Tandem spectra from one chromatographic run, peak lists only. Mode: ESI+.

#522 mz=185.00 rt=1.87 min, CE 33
134.04:100,166.11:4,167.05:9,168.07:3.

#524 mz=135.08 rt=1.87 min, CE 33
88.95:100,135.08:22.

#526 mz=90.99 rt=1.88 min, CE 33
61.94:2,90.89:100.

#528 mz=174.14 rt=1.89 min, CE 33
126.10:10,127.04:58,128.02:100,155.96:5,157.05:4.

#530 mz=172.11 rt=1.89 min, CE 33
124.31:10,124.94:37,125.95:100,126.98:41,153.94:4,155.01:5.

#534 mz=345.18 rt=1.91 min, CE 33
125.06:4,126.03:5,127.09:5,128.20:3,171.19:50,172.17:100,173.10:75,174.13:75.

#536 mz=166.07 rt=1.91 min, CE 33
119.91:100,148.88:4.

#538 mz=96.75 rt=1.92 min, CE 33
67.05:1,68.92:1,96.89:100.

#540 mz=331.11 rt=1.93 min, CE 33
120.09:8,166.02:100.

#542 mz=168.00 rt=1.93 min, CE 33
120.13:21,121.04:100,121.96:4,149.97:6.

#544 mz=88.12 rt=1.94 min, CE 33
86.97:5,87.95:100.

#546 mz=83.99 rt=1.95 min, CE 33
54.95:1,83.83:100.

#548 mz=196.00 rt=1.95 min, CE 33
162.97:10,163.87:100,177.09:4,178.11:4,181.81:5.

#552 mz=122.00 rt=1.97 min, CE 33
104.98:100,121.88:29.

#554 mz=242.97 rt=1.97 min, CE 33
104.99:6,121.97:100.

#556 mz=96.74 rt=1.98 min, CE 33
94.64:2,96.87:100.

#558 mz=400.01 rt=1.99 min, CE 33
122.01:100,278.98:32.

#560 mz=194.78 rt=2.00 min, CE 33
104.86:4,121.97:100,134.92:4,161.79:20,162.88:18,176.10:7,177.08:14.

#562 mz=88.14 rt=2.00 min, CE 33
86.93:13,87.90:100.

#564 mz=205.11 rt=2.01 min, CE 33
121.96:67,149.03:5,169.02:9,169.96:29,174.22:3,186.03:46,187.10:100,187.93:8.

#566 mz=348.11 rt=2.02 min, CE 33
168.91:100,179.95:11,313.11:7,330.95:34.

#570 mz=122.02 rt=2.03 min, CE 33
104.87:100,121.94:31.

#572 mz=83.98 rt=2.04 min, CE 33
81.87:1,83.79:100.

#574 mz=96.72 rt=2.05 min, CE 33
69.01:1,96.94:100.

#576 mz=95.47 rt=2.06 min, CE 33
62.99:1,66.95:1,95.79:100.

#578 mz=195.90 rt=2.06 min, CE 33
162.93:10,163.92:100,177.15:4,178.19:6,181.90:4.

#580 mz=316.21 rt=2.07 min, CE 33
159.01:4,176.06:12,184.23:4,216.09:100,217.25:8,260.12:5.

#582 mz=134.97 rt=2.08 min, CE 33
88.86:100,106.90:3,135.17:32.

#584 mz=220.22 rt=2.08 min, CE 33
89.94:33,115.97:4,174.07:4,184.12:22,202.03:100.

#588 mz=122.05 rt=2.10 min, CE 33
104.97:100,122.00:27.

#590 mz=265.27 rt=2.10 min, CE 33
89.01:5,114.01:14,114.96:10,152.09:7,176.99:71,177.92:7,206.19:23,207.15:3,248.05:100,249.08:12.

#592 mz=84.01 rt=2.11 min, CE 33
83.82:100.

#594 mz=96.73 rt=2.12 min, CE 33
54.92:1,68.97:1,96.88:100.

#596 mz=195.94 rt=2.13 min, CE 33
163.10:12,163.93:100,177.09:3,178.11:7,181.89:4.

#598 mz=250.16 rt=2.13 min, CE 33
83.88:100.

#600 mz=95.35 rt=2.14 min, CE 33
66.92:100.

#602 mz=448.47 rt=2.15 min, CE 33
259.16:100,260.17:14,277.23:11,284.24:35,285.23:6,301.23:77,302.24:30,319.12:35,320.26:7,388.22:10,402.27:5,406.32:52,407.40:11,413.15:6,430.32:67,431.33:27,432.38:4.

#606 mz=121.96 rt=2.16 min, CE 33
104.86:100,122.05:26.

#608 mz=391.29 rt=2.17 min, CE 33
148.94:35,162.08:17,163.02:3,167.00:6,188.18:9,219.23:100,220.22:10,278.98:9,308.25:4,334.32:6.

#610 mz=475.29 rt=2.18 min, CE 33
197.19:5,216.03:14,242.15:53,243.21:28,260.08:100,344.11:50,422.29:4,440.23:3,457.42:26,458.39:28.

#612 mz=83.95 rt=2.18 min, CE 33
83.91:100.

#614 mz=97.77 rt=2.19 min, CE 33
54.74:2,68.97:3,97.93:100.

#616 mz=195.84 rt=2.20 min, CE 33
163.14:15,163.94:100,177.11:4,178.04:8,181.60:5.

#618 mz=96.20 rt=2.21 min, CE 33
94.91:84,95.92:100.

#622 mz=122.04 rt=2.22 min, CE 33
104.91:100,121.98:30.

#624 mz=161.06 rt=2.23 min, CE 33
143.96:100.

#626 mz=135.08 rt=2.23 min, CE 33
88.93:100,116.86:3,135.16:34.

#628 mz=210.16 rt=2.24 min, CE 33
191.06:26,192.05:100,193.09:44.

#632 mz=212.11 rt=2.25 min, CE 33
192.08:30,193.04:100,194.09:60,195.12:6.

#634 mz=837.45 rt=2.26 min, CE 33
374.57:10,418.28:54,419.19:100,445.68:11,570.42:12,611.54:26,618.94:19,627.71:41,712.22:20,712.99:10,719.91:10,732.47:38,763.05:20,773.01:22,816.11:13,817.88:25,818.53:41,819.50:31.

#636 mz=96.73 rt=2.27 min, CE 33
68.93:1,96.88:100.

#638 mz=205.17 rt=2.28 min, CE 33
187.99:100.

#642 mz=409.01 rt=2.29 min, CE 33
146.04:4,188.02:38,205.11:100.

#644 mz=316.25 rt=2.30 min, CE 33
101.98:100,103.04:3,123.04:27,127.91:4,184.15:9.

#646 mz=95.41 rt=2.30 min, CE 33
94.18:13,94.92:100.

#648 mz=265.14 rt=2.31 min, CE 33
114.05:12,114.97:8,152.08:7,177.08:54,206.16:19,223.37:4,248.12:100,249.16:6.

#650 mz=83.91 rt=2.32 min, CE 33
82.89:3,83.88:100.

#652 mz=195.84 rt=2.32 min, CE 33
162.82:11,163.82:100,177.11:4,178.01:5,181.53:7.

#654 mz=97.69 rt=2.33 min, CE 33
54.84:2,68.96:3,98.00:100.

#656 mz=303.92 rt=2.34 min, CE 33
173.11:3,198.96:25,286.28:25,286.92:100.

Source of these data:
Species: Nicotiana tabacum
Strain: White Burley
Material: leaf
Method: LC-MS positive ion mode, Thermo LTQ
Study: M-CMV infected Nicotiana tabacum
